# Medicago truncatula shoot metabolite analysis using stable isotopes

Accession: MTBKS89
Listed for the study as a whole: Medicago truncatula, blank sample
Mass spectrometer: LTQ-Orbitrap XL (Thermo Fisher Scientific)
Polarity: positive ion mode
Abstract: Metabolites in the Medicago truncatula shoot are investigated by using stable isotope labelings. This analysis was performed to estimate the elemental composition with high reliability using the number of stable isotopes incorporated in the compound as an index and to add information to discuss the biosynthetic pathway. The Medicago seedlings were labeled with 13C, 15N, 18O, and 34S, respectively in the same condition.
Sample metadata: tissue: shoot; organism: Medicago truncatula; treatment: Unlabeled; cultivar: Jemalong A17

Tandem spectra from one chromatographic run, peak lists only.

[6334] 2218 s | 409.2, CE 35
strong (>30%): 289.2
medium (5-30%): 391.4 379.4 363.3
weak (<5%): 390.6 364.3 348.9 345.2 245.0

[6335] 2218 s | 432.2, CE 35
strong (>30%): 389.3 388.6
medium (5-30%): 371.2 283.2 282.1
weak (<5%): 281.1 269.1 268.2 267.2 266.2 265.2 264.1

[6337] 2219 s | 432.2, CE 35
strong (>30%): 387.2
medium (5-30%): 388.1 369.2 281.2
weak (<5%): 267.2 263.2

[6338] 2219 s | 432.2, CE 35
strong (>30%): 388.2
medium (5-30%): 387.4 370.3 282.2
weak (<5%): 281.1 268.3 267.2

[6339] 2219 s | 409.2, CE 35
strong (>30%): 289.1
medium (5-30%): 379.3 363.3
weak (<5%): 409.3 390.4 373.4 349.2 345.1 290.0 245.0 229.3

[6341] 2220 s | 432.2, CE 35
strong (>30%): 389.2
medium (5-30%): 388.1 371.3 283.1
weak (<5%): 370.5 282.2 269.2 267.2

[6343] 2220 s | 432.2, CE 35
strong (>30%): 387.2
medium (5-30%): 388.2 369.3 281.1
weak (<5%): 267.1 263.2

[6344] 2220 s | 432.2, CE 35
strong (>30%): 388.1
medium (5-30%): 387.4 282.3 281.3
weak (<5%): 370.4 369.7 268.1 264.1

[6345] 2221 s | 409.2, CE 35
strong (>30%): 289.2
medium (5-30%): 391.4 390.6 379.2 363.3 349.4 290.3
weak (<5%): 364.3 362.5 351.3 348.4 329.1 308.2 245.2

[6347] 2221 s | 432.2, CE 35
strong (>30%): 389.2
medium (5-30%): 388.4 371.3 283.2 282.2
weak (<5%): 387.6 281.2 269.3 268.2 267.1 265.2 264.2

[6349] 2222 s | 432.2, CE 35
strong (>30%): 387.2
medium (5-30%): 388.2 369.2 281.1
weak (<5%): 267.1 263.1

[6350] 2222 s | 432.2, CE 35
strong (>30%): 388.2
medium (5-30%): 387.3 370.4 282.3 281.2
weak (<5%): 369.7 268.1 267.1 264.3

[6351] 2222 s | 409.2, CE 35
strong (>30%): 289.3
medium (5-30%): 390.6 379.3 363.2 345.2
weak (<5%): 391.4 364.3 349.2 290.2 245.1 122.9

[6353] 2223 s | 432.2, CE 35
strong (>30%): 389.2
medium (5-30%): 388.2 371.2 283.2
weak (<5%): 282.2 269.2 268.2 267.2 265.1

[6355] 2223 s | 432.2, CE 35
strong (>30%): 387.2
medium (5-30%): 388.2 369.2 281.2 267.1
weak (<5%): 265.2 263.1

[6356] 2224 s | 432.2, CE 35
strong (>30%): 388.2
medium (5-30%): 387.4 370.4 282.1
weak (<5%): 369.7 281.2 268.1 267.1 264.2

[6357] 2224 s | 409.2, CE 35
strong (>30%): 289.1
medium (5-30%): 391.2 390.5 379.3 364.1 363.2 345.3
weak (<5%): 377.2 365.2 350.3 349.4 290.3 277.2 245.1

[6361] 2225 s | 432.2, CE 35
strong (>30%): 387.1
medium (5-30%): 388.1 369.2 281.1
weak (<5%): 267.2 265.0 263.1

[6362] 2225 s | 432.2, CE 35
strong (>30%): 388.2
medium (5-30%): 387.3 370.2 282.1 281.1
weak (<5%): 268.1 264.2

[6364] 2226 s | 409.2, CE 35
strong (>30%): 363.2 289.2
medium (5-30%): 391.4 390.4 379.2 364.1 345.2 229.2
weak (<5%): 364.8 349.2 341.1 326.9 169.1 137.1

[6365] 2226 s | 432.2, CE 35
strong (>30%): 389.3 388.1
medium (5-30%): 371.2 283.2
weak (<5%): 282.1 281.2 269.2 268.1 267.3 265.2

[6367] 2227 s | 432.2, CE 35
strong (>30%): 387.1
medium (5-30%): 388.2 369.2 281.1
weak (<5%): 267.2 263.1

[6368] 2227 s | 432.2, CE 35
strong (>30%): 388.2
medium (5-30%): 387.4 370.3 282.2 281.2
weak (<5%): 268.2 267.2 264.1

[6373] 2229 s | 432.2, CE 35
strong (>30%): 387.2
medium (5-30%): 388.2 369.2 281.1
weak (<5%): 267.1 263.2

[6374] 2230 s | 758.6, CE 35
strong (>30%): 600.6
medium (5-30%): 601.5 599.5 502.4
weak (<5%): 713.3 712.3 695.3 496.4

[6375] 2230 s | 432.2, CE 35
strong (>30%): 388.2
medium (5-30%): 387.4 370.1 282.2 281.2
weak (<5%): 268.0 266.8 264.3

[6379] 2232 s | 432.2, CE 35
strong (>30%): 387.2
medium (5-30%): 388.2 369.2 281.2
weak (<5%): 267.3 263.2

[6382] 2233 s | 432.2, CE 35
strong (>30%): 388.2
medium (5-30%): 387.4 370.2 282.1
weak (<5%): 281.1 268.1 267.1

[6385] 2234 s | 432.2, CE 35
strong (>30%): 387.2
medium (5-30%): 388.2 369.3 281.2
weak (<5%): 267.1 263.1

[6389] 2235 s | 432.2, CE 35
strong (>30%): 388.2
medium (5-30%): 387.4 370.3
weak (<5%): 415.4 369.7 282.1 281.2 268.2

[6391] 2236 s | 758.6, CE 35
strong (>30%): 600.5 599.5
medium (5-30%): 601.7
weak (<5%): 713.3 712.3 711.2 602.6

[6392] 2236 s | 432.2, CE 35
strong (>30%): 387.2
medium (5-30%): 369.3 281.1
weak (<5%): 267.1 263.2

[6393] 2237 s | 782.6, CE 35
strong (>30%): 723.5 722.4
medium (5-30%): 764.4 736.4 611.1 599.4 598.6 520.5
weak (<5%): 737.2 655.4 584.1 575.6 507.5 502.3

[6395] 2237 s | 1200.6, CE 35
strong (>30%): 1156.6 1155.5
medium (5-30%): 1114.5 1113.4
weak (<5%): 1138.5 571.3

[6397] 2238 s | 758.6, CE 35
strong (>30%): 600.6 599.5
medium (5-30%): 711.3 601.5
weak (<5%): 713.3 712.4

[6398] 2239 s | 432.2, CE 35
strong (>30%): 387.2
medium (5-30%): 369.3 281.2
weak (<5%): 267.2 263.2

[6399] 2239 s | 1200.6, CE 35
strong (>30%): 1156.6
medium (5-30%): 1155.5
weak (<5%): 1114.8 1113.8 616.1 571.3

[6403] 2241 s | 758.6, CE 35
strong (>30%): 600.5 599.5
medium (5-30%): 601.6
weak (<5%): 713.2 712.3 711.3 597.7 496.5

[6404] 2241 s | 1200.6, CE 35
strong (>30%): 1156.7 1155.8
medium (5-30%): 1115.4 1114.1
weak (<5%): 1181.6 1138.2 968.4 615.1 571.0

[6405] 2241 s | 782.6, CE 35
strong (>30%): 723.5 722.5 721.9
medium (5-30%): 737.2 599.7 598.5 597.4 520.3 502.5
weak (<5%): 748.7 736.2 697.4 577.6 563.7

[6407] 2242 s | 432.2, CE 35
strong (>30%): 387.1
medium (5-30%): 369.2 281.1
weak (<5%): 351.3 267.1 263.2

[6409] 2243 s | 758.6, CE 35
strong (>30%): 600.5 599.5
medium (5-30%): 712.5 711.5 601.6
weak (<5%): 713.4 502.5 496.4

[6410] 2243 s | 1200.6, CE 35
strong (>30%): 1156.5
weak (<5%): 1114.9 1114.2 571.3

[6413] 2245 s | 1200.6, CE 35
strong (>30%): 1157.6 1156.5
medium (5-30%): 1114.8 615.3
weak (<5%): 1155.0 1115.5 616.0 572.3

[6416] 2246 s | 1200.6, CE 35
strong (>30%): 1156.5
weak (<5%): 1114.7 968.3 615.4

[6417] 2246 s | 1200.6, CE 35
strong (>30%): 1157.7 1156.8 1156.1
medium (5-30%): 1114.5 968.7 615.3
weak (<5%): 1115.2 1096.3 617.1 573.4

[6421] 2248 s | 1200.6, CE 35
strong (>30%): 1155.1
medium (5-30%): 1156.7 1154.2 993.0 975.0 923.2 817.1 799.3 743.1 585.0
weak (<5%): 1157.6 816.5 725.4 567.0

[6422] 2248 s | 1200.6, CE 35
strong (>30%): 1157.7 1156.5
medium (5-30%): 1115.7 1114.4

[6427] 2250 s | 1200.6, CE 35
strong (>30%): 1155.1
medium (5-30%): 1156.6 1154.4 992.8 923.1 817.1 799.2 725.2
weak (<5%): 1157.7 974.9 760.9 743.1 585.2 567.0

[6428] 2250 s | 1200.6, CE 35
strong (>30%): 1157.6 1156.6
medium (5-30%): 1155.6
weak (<5%): 1114.6 616.2 615.2

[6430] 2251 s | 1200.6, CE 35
strong (>30%): 1158.7
medium (5-30%): 1157.7 1156.5
weak (<5%): 1116.3 1115.4 1040.8 969.6 878.5 620.3

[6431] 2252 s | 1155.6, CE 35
strong (>30%): 1137.4 1095.7 1056.6 1051.8 1012.7 1011.7 991.6 858.2 719.5
medium (5-30%): 911.5 743.3 726.8 712.0 427.4

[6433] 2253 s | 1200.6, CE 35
strong (>30%): 1155.1
medium (5-30%): 1156.6 1154.3 923.2 817.1 799.2
weak (<5%): 1157.7 993.2 992.6 975.2 761.0 743.2 725.2 585.1

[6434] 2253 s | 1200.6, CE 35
strong (>30%): 1157.6 1156.6
weak (<5%): 1115.6 1114.6 968.2

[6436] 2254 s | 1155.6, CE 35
strong (>30%): 1114.9 1094.4 1012.9 1011.8 968.9
medium (5-30%): 1111.0 1056.6 1055.7 1051.7 1008.7 991.9 947.8 858.6 770.6

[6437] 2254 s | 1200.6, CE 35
strong (>30%): 1158.7
medium (5-30%): 1157.8 1156.9
weak (<5%): 1184.2 1116.5 600.3 494.1

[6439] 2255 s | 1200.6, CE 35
strong (>30%): 1155.0
medium (5-30%): 1156.6 1154.3 992.9 923.0 817.0
weak (<5%): 1157.7 975.0 799.2 760.8 743.0 725.2 585.1

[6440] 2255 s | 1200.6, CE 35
strong (>30%): 1157.6 1156.5
medium (5-30%): 1115.5
weak (<5%): 1114.6 615.2

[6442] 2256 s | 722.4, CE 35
strong (>30%): 353.4 261.2
medium (5-30%): 497.4 335.4 243.3
weak (<5%): 479.4 461.4 317.4 263.3

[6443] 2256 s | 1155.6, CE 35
strong (>30%): 1095.7 1011.7 845.6
medium (5-30%): 1139.6 1135.3 1123.7 1097.9 1087.3 1053.6 1052.8 1051.4 1008.6 819.6 534.5

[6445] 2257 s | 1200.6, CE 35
strong (>30%): 1155.1
medium (5-30%): 1156.6 1154.3 993.0 923.2 817.1
weak (<5%): 1157.6 975.3 974.7 799.3 761.2 743.1 725.2 585.2

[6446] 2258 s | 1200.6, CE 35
strong (>30%): 1157.6 1156.6
medium (5-30%): 1156.0 1114.5
weak (<5%): 1115.6

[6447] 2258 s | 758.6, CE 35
strong (>30%): 601.5 600.6
medium (5-30%): 599.6 502.7
weak (<5%): 712.2 654.8 615.7 496.5 478.6

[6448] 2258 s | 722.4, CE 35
strong (>30%): 353.3 261.2
medium (5-30%): 497.3 335.4 243.4
weak (<5%): 578.7 461.2 263.3

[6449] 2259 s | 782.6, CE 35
strong (>30%): 723.5 722.5
medium (5-30%): 764.3 721.7 599.4 598.4 520.5 502.3
weak (<5%): 736.2 701.3 579.2 576.4 565.6 453.3

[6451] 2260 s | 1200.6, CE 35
strong (>30%): 1155.1
medium (5-30%): 1156.6 1154.4 993.0 923.1 817.2 799.2 742.8
weak (<5%): 1157.7 1136.9 975.1 760.8 725.1 585.2

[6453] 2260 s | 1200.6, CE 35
strong (>30%): 1157.6
medium (5-30%): 1156.6
weak (<5%): 1158.2 1115.7 969.4 617.3 615.1

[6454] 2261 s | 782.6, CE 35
strong (>30%): 722.5 721.9
medium (5-30%): 723.5 599.4 598.6 525.5 520.5 502.5
weak (<5%): 737.1 641.4 620.5 619.0 606.8 597.0

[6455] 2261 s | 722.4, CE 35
strong (>30%): 353.3 261.4
medium (5-30%): 497.2 335.3 243.3
weak (<5%): 676.0 659.4 578.7 577.4 479.2

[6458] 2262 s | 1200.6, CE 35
strong (>30%): 1156.7 1155.8
weak (<5%): 1182.5 1154.9 1114.6 1113.5

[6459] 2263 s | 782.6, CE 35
strong (>30%): 723.5 722.5
medium (5-30%): 599.5 598.7 520.3 502.5
weak (<5%): 736.5 721.2 697.7 639.6 598.0 585.6 576.4 565.6

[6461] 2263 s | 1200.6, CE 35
strong (>30%): 1157.6 1156.7
medium (5-30%): 816.9 615.2 530.1
weak (<5%): 1158.3 1155.4 1115.6 1114.8 950.7 805.5 622.5 616.4

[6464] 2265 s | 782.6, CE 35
strong (>30%): 723.4 722.4
medium (5-30%): 764.2 721.3 684.6 599.5 598.5 585.7 520.3 502.6
weak (<5%): 720.4 708.4 696.8 615.5

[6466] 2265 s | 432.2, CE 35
strong (>30%): 387.1
medium (5-30%): 369.2
weak (<5%): 351.2 281.2 267.2

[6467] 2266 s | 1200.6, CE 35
strong (>30%): 1156.6
medium (5-30%): 1155.8 1114.6
weak (<5%): 1113.7

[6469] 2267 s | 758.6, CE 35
strong (>30%): 600.5 599.5
medium (5-30%): 713.2 601.5
weak (<5%): 712.4 711.3 695.6 615.3 496.5

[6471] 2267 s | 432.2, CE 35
strong (>30%): 387.1
medium (5-30%): 369.2 281.1
weak (<5%): 269.2 267.2

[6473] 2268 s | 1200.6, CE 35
strong (>30%): 1156.6
medium (5-30%): 1155.9 1114.6 616.3
weak (<5%): 932.3 909.3

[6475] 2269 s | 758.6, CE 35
strong (>30%): 600.5 599.5
medium (5-30%): 713.2 601.6
weak (<5%): 712.3 711.1

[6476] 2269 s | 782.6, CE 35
strong (>30%): 723.4 722.5
medium (5-30%): 764.5 721.6 599.5 598.5 520.4 502.4
weak (<5%): 737.2 618.8 565.8 524.3 504.5 455.4

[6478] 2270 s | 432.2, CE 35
strong (>30%): 387.1
medium (5-30%): 369.2 281.2
weak (<5%): 351.3 269.1 267.1

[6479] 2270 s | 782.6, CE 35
strong (>30%): 765.3 751.5 737.1 724.4 715.4 699.0 620.0 600.4 503.4 463.3 255.3
medium (5-30%): 683.4 580.0 502.4

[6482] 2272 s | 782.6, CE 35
strong (>30%): 723.5 722.4
medium (5-30%): 721.6 599.5 598.6 520.5 502.4
weak (<5%): 705.1 697.6 620.7 597.5

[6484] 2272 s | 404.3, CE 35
strong (>30%): 341.3
medium (5-30%): 359.3 358.6
weak (<5%): 386.4 323.2

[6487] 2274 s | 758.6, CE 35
strong (>30%): 600.6 599.5
medium (5-30%): 601.6
weak (<5%): 713.3 712.3 711.4 502.6

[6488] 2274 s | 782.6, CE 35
strong (>30%): 722.4
medium (5-30%): 723.4 721.5 599.5 598.5 520.4 502.4
weak (<5%): 701.9 639.6 606.4 597.5 579.1 553.6

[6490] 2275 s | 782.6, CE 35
strong (>30%): 724.4 723.1
medium (5-30%): 737.1 703.0 699.3 698.5 667.4 647.8 521.7 521.0 503.4 502.6 501.5 385.3

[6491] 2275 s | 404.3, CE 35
strong (>30%): 341.3
medium (5-30%): 359.2
weak (<5%): 358.4 323.4

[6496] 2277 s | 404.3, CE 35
strong (>30%): 341.3
medium (5-30%): 359.3
weak (<5%): 358.4 323.2

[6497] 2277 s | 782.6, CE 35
strong (>30%): 765.6 724.5 600.6 503.5 502.6 391.3
medium (5-30%): 753.6 702.4 698.8 671.6 537.2 520.6 376.5 351.1

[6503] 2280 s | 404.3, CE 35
strong (>30%): 341.2
medium (5-30%): 359.1 358.4
weak (<5%): 323.3
